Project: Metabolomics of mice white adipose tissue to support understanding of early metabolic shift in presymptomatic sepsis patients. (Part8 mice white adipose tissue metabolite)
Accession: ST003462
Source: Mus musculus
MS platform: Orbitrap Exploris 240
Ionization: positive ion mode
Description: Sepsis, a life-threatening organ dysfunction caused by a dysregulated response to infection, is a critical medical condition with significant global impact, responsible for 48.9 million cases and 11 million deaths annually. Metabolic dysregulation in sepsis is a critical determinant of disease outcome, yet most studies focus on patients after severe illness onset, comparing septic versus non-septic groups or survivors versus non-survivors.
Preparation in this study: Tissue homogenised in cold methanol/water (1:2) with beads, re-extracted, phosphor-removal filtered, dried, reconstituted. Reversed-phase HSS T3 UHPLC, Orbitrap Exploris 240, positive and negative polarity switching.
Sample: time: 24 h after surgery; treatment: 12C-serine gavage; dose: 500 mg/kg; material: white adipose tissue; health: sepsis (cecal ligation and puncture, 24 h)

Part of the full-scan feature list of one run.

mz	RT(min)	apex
441.298	11.99	1.1e5
579.361	11.99	7.0e4
804.489	11.99	6.9e4
624.236	11.99	6.5e4
127.075	11.99	6.5e4
394.353	12.00	2.7e5
434.852	12.00	6.6e4
75.100	12.00	5.6e4
388.394	12.01	2.5e5
601.374	12.01	8.8e4
98.079	12.01	8.8e4
89.964	12.01	6.9e4
287.269	12.01	6.4e4
268.227	12.01	6.2e4
467.301	12.01	6.1e4
522.754	12.01	5.7e4
136.990	12.02	7.9e4
135.117	12.02	7.1e4
213.160	12.02	6.6e4
533.280	12.03	1.9e5
150.112	12.03	7.8e4
230.183	12.03	6.6e4
470.812	12.03	6.3e4
67.054	12.03	6.3e4
628.381	12.03	6.1e4
87.083	12.04	4.5e5
598.453	12.04	2.7e5
87.085	12.04	1.5e5
564.359	12.04	9.1e4
595.371	12.04	7.8e4
573.358	12.04	6.4e4
225.185	12.05	7.9e4
431.777	12.05	7.9e4
326.147	12.05	7.8e4
422.311	12.05	7.8e4
172.170	12.05	7.1e4
481.890	12.05	6.4e4
187.096	12.05	6.0e4
337.932	12.05	5.6e4
144.983	12.06	9.2e4
127.112	12.06	7.3e4
193.159	12.06	7.0e4
153.127	12.06	6.6e4
253.946	12.06	6.3e4
143.107	12.06	6.2e4
719.703	12.06	5.7e4
632.277	12.06	5.6e4
565.855	12.07	8.4e4
511.327	12.07	7.4e4
608.386	12.07	6.1e4
267.195	12.08	9.9e4
113.096	12.08	7.7e4
631.392	12.08	6.7e4
142.123	12.09	5.9e4
537.463	12.09	5.7e4
554.429	12.11	2.5e5
535.335	12.11	9.3e4
131.070	12.11	7.7e4
246.178	12.11	7.5e4
521.829	12.11	7.0e4
125.032	12.11	6.9e4
207.159	12.11	6.5e4
343.296	12.11	6.3e4
415.211	12.12	6.4e4
168.102	12.12	6.4e4
331.889	12.12	6.3e4
144.102	12.12	5.9e4
215.164	12.12	5.7e4
197.117	12.13	6.5e4
388.342	12.14	1.7e5
702.536	12.15	1.3e5
380.337	12.15	6.4e4
133.959	12.15	6.2e4
127.075	12.15	6.1e4
533.340	12.15	5.8e4
193.970	12.16	9.5e4
67.054	12.16	5.9e4
149.096	12.16	5.3e4
183.174	12.17	7.8e4
609.881	12.17	7.7e4
284.267	12.17	6.1e4
675.418	12.17	5.6e4
489.315	12.18	7.0e4
297.242	12.18	7.0e4
285.206	12.18	6.1e4
347.125	12.18	6.0e4
510.400	12.19	2.5e5
658.510	12.19	2.0e5
730.531	12.19	8.8e4
233.175	12.19	7.9e4
477.302	12.19	7.8e4
446.802	12.19	7.8e4
106.086	12.19	7.7e4
315.134	12.19	7.5e4
336.311	12.19	5.9e4
330.009	12.19	5.9e4
466.374	12.20	1.6e5
402.358	12.20	7.1e4
471.796	12.20	6.7e4
187.096	12.20	6.0e4
230.183	12.20	6.0e4
86.060	12.21	9.7e4
267.230	12.21	9.1e4
518.812	12.21	5.9e4
355.287	12.21	5.5e4
469.296	12.23	7.5e4
129.048	12.23	6.8e4
614.484	12.24	2.3e5
344.316	12.24	1.8e5
474.415	12.24	9.8e4
369.384	12.24	7.5e4
282.204	12.24	6.1e4
337.272	12.25	9.0e4
470.812	12.25	6.6e4
148.097	12.25	6.6e4
152.969	12.25	6.3e4
199.133	12.26	7.2e4
326.147	12.26	6.4e4
121.954	12.26	6.0e4
200.165	12.26	5.7e4
73.969	12.26	5.6e4
297.279	12.27	2.0e5
495.224	12.27	8.1e4
244.227	12.27	5.7e4
157.084	12.27	5.2e4
206.988	12.28	6.3e4
337.932	12.28	6.0e4
181.987	12.29	6.6e4
609.881	12.29	6.5e4
422.311	12.29	6.0e4
150.112	12.29	5.9e4
570.458	12.30	2.8e5
481.890	12.30	7.5e4
158.962	12.30	6.5e4
88.022	12.31	8.1e4
319.284	12.31	7.7e4
691.351	12.31	7.3e4
631.393	12.31	7.0e4
136.990	12.31	6.5e4
532.711	12.31	6.3e4
467.301	12.31	5.7e4
642.479	12.32	2.1e5
163.075	12.32	8.1e4
215.126	12.32	7.3e4
365.303	12.32	6.4e4
361.222	12.32	6.4e4
684.562	12.32	6.4e4
538.539	12.32	6.0e4
207.159	12.32	5.5e4
526.431	12.34	2.5e5
422.348	12.34	1.3e5
309.240	12.34	1.0e5
551.345	12.34	8.8e4
287.258	12.34	7.6e4
237.221	12.34	7.0e4
114.055	12.34	6.1e4
430.389	12.34	5.6e4
617.384	12.34	5.6e4
587.868	12.35	8.8e4
279.232	12.35	6.6e4
67.054	12.35	5.5e4
119.086	12.36	6.6e4
415.211	12.36	5.3e4
268.227	12.37	7.5e4
297.242	12.37	7.0e4
193.159	12.37	6.6e4
184.133	12.37	5.9e4
154.123	12.38	6.0e4
402.358	12.38	5.9e4
482.405	12.39	2.7e5
598.453	12.39	2.5e5
332.288	12.39	1.1e5
155.047	12.39	6.3e4
546.488	12.39	6.3e4
168.102	12.39	6.1e4
288.290	12.39	5.8e4
439.379	12.40	2.5e5
385.379	12.40	1.9e5
369.240	12.40	9.6e4
253.143	12.40	8.3e4
135.102	12.40	8.0e4
700.262	12.40	6.7e4
267.158	12.40	5.8e4
313.274	12.41	4.7e5
289.274	12.41	3.1e5
438.379	12.41	2.5e5
529.332	12.41	7.0e4
143.107	12.41	5.8e4
522.753	12.41	5.3e4
331.284	12.42	5.5e5
127.075	12.42	7.6e4
197.117	12.42	7.5e4
394.353	12.43	2.3e5
427.303	12.43	2.3e5
377.326	12.43	1.2e5
306.300	12.43	8.9e4
601.374	12.43	7.4e4
187.096	12.43	6.8e4
433.332	12.43	6.5e4
121.954	12.43	6.4e4
479.371	12.45	3.3e5
503.887	12.45	1.0e5
213.160	12.45	8.5e4
177.956	12.45	7.6e4
631.393	12.45	7.4e4
131.070	12.45	7.3e4
245.051	12.45	6.0e4
328.012	12.45	5.8e4
554.428	12.46	2.1e5
387.311	12.46	7.7e4
148.977	12.46	7.7e4
135.117	12.46	7.6e4
440.382	12.46	7.0e4
133.960	12.46	6.6e4
230.890	12.46	6.4e4
284.267	12.46	6.2e4
518.812	12.46	6.2e4
177.112	12.46	5.6e4
628.382	12.46	5.5e4
333.300	12.47	2.5e5
87.084	12.47	1.9e5
350.327	12.47	1.9e5
281.912	12.47	9.2e4
305.247	12.47	8.0e4
513.416	12.47	7.3e4
209.138	12.47	5.6e4
716.437	12.48	7.9e4
111.080	12.48	7.5e4
233.175	12.48	6.7e4
348.275	12.49	2.3e5
760.463	12.49	7.7e4
278.246	12.49	6.8e4
632.277	12.49	6.8e4
148.097	12.49	6.0e4
551.345	12.49	5.9e4
315.134	12.50	6.9e4
142.086	12.50	5.3e4
87.082	12.51	4.7e5
73.969	12.51	6.3e4
175.036	12.52	6.2e4
719.703	12.52	6.1e4
211.095	12.52	5.9e4
136.990	12.53	8.1e4
143.070	12.53	7.8e4
503.799	12.53	7.5e4
496.421	12.53	6.2e4
143.107	12.53	6.2e4
532.711	12.53	6.0e4
125.107	12.53	5.8e4
510.400	12.54	1.9e5
297.083	12.54	7.9e4
587.868	12.54	7.5e4
546.488	12.55	7.6e4
422.804	12.55	5.5e4
89.964	12.57	6.6e4
187.133	12.57	6.4e4
181.987	12.57	5.6e4
150.112	12.58	6.4e4
153.127	12.58	6.3e4
141.001	12.58	5.8e4
366.373	12.58	5.4e4
369.384	12.59	1.1e5
691.350	12.59	8.7e4
192.008	12.59	6.7e4
184.133	12.59	6.5e4
469.295	12.59	5.8e4
256.300	12.59	5.6e4
632.277	12.59	5.4e4
716.552	12.61	1.6e5
200.165	12.61	7.8e4
197.117	12.61	5.8e4
380.337	12.62	6.6e4
331.889	12.62	6.3e4
320.920	12.62	5.4e4
93.070	12.63	6.5e4
521.829	12.64	8.9e4
470.812	12.64	6.6e4
361.222	12.64	6.5e4
241.143	12.64	5.7e4
672.526	12.65	2.3e5
229.143	12.65	8.3e4
193.159	12.65	8.0e4
579.361	12.65	7.4e4
365.303	12.65	7.1e4
347.125	12.65	6.7e4
70.073	12.65	6.7e4
513.416	12.65	6.2e4
369.428	12.65	6.1e4
143.107	12.65	6.0e4
196.126	12.65	5.3e4
343.296	12.66	6.9e4
315.253	12.66	6.5e4
573.358	12.66	6.4e4
684.203	12.66	6.4e4
491.309	12.68	8.1e4
103.050	12.68	7.7e4
631.393	12.68	6.8e4
287.269	12.68	6.3e4
253.946	12.68	6.1e4
422.804	12.68	5.8e4
675.419	12.68	5.2e4
422.348	12.69	6.3e4
184.133	12.69	5.5e4
142.086	12.69	5.3e4
549.507	12.70	7.1e4
355.286	12.70	7.0e4
144.102	12.70	6.5e4
219.138	12.70	5.8e4
199.133	12.71	6.2e4
135.102	12.72	7.5e4
163.075	12.72	6.8e4
218.211	12.72	6.3e4
106.086	12.72	5.9e4
225.185	12.72	5.4e4
469.296	12.73	7.7e4
608.385	12.73	6.0e4
304.905	12.73	5.6e4
656.400	12.73	5.3e4
628.499	12.74	2.6e5
434.852	12.74	7.6e4
489.314	12.74	7.4e4
152.969	12.74	6.5e4
119.086	12.74	6.5e4
210.110	12.74	5.8e4
315.134	12.75	7.7e4
183.174	12.75	7.5e4
197.117	12.75	6.7e4
215.164	12.75	5.5e4
96.044	12.75	5.3e4
584.473	12.76	3.6e5
518.812	12.76	7.1e4
207.174	12.76	6.8e4
319.284	12.76	6.4e4
632.277	12.76	5.7e4
415.211	12.77	8.0e4
168.102	12.77	6.3e4
125.107	12.77	5.2e4
206.988	12.79	6.9e4
192.008	12.79	6.0e4
551.344	12.79	5.7e4
564.359	12.80	7.9e4
193.122	12.80	7.8e4
565.855	12.80	7.6e4
337.272	12.80	7.2e4
313.310	12.80	7.1e4
114.055	12.80	5.9e4
684.203	12.80	5.6e4
285.221	12.81	1.0e5
625.588	12.81	8.2e4
135.969	12.81	5.4e4
540.447	12.82	4.2e5
73.969	12.82	6.3e4
148.097	12.83	6.8e4
700.262	12.83	6.5e4
199.133	12.83	6.4e4
337.932	12.83	5.8e4
522.753	12.83	5.5e4
202.144	12.84	5.7e4
225.185	12.85	6.8e4
129.048	12.85	6.5e4
716.436	12.85	5.8e4
467.301	12.85	5.4e4
185.154	12.85	5.3e4
496.421	12.86	3.8e5
494.173	12.86	1.1e5
469.329	12.86	6.3e4
278.246	12.86	6.1e4
229.143	12.86	5.5e4
445.120	12.87	1.2e5
365.303	12.87	7.1e4
150.112	12.87	6.9e4
153.127	12.87	6.5e4
133.960	12.87	6.2e4
445.288	12.87	6.0e4
211.095	12.87	5.8e4
253.946	12.87	5.4e4
716.552	12.88	8.1e4
187.096	12.88	7.1e4
285.206	12.88	5.3e4
67.054	12.90	7.1e4
760.463	12.90	6.4e4
497.424	12.91	1.1e5
156.102	12.91	6.3e4
104.071	12.91	6.0e4
522.597	12.91	6.0e4
144.102	12.91	5.3e4
313.310	12.92	6.6e4
215.126	12.92	6.6e4
595.371	12.92	6.3e4
158.118	12.92	5.6e4
304.261	12.93	2.8e5
453.398	12.93	1.2e5
359.243	12.93	8.1e4
87.086	12.93	6.4e4
237.148	12.93	5.8e4
402.358	12.93	5.7e4
672.526	12.94	1.4e5
237.185	12.94	7.7e4
549.507	12.94	6.8e4
155.047	12.94	5.6e4
